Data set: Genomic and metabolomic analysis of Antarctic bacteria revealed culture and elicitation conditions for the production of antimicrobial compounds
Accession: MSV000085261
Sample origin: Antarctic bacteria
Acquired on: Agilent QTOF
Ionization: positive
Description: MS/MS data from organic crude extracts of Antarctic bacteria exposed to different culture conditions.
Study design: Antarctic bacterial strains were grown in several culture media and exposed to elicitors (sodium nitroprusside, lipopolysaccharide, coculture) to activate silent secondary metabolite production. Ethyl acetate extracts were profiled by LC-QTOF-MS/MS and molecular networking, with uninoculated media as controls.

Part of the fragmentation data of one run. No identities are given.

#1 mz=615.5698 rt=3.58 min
304.967:100 415.805:89 448.996:87 589.430:72 573.123:63 331.193:56 557.373:42 284.261:31

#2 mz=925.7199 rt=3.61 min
925.731:100 265.258:1 668.539:1 658.505:1

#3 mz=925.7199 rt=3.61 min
925.732:100 203.132:2 273.701:1 783.628:1 771.591:1 769.584:1 204.125:1 223.085:1 785.588:1 87.045:1 555.431:1 772.595:1 127.113:1 722.934:1

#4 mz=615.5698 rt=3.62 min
87.045:100 310.274:71 503.433:67 309.275:60 289.284:60 331.177:50 573.389:44 371.098:43 355.355:38 435.222:36 376.257:32 283.259:27 278.208:26 469.363:23

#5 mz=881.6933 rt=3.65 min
881.703:100 879.130:1 743.502:1 880.085:1 294.205:1 878.978:1

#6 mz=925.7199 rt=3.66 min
393.815:100 920.493:63 355.061:59 741.580:56 739.560:55 791.935:52 653.134:49 815.639:49 882.871:37 771.585:34 760.808:33 432.079:32 559.399:29 883.718:28

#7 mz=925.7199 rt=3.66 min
925.733:100 371.098:20 771.609:17 430.094:17 364.189:16 817.557:15 656.488:11 373.086:11 452.388:10 783.668:10 431.080:9 768.656:9 281.052:8 221.082:8

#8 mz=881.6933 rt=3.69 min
315.280:100 877.981:36 843.692:33

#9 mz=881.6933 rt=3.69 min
285.729:100 285.215:71 183.134:60 543.131:49 502.302:40 849.549:35 781.471:28 677.390:27 673.402:25 877.051:23 256.206:20 877.482:19 843.705:19

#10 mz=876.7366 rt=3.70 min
876.745:100 311.289:27 603.534:4 69.070:4 157.119:3 312.301:2 214.070:2 141.086:2 605.887:2 723.545:2 859.731:2 606.888:2 340.349:2 869.429:1

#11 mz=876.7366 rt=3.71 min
311.294:100 312.296:22 843.704:14 313.298:7 117.088:5 87.044:5 265.953:5 844.705:5 293.210:4 59.048:4 353.260:4 69.072:4 226.956:3 208.024:3

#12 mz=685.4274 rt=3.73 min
685.438:100

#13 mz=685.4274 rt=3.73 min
685.436:100 402.294:1

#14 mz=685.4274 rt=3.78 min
289.232:100

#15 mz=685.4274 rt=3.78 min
545.769:100

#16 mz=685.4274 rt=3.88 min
685.435:100 426.047:1

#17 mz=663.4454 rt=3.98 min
608.386:100 551.323:60 663.443:59 607.385:56 607.438:53 337.053:40 383.130:30 544.484:18 366.932:17 592.266:14 552.361:13 81.066:12 608.085:8

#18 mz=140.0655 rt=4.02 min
96.078:100 81.055:37 52.998:25 140.066:17 96.920:11 97.081:10 70.062:8 82.067:8 55.056:8 56.057:7 59.073:6 58.065:5 127.034:5 84.045:4

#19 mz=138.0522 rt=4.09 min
81.937:100 138.054:43 94.065:39 55.934:27 72.935:18 92.048:12 96.080:8 65.038:8 78.032:8 82.938:5 109.944:5 136.048:4 56.941:3

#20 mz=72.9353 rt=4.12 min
55.934:100 56.941:12 72.938:11

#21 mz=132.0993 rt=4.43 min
58.066:100 51.021:14 59.070:13 63.027:6 74.918:5 51.939:4 60.080:4
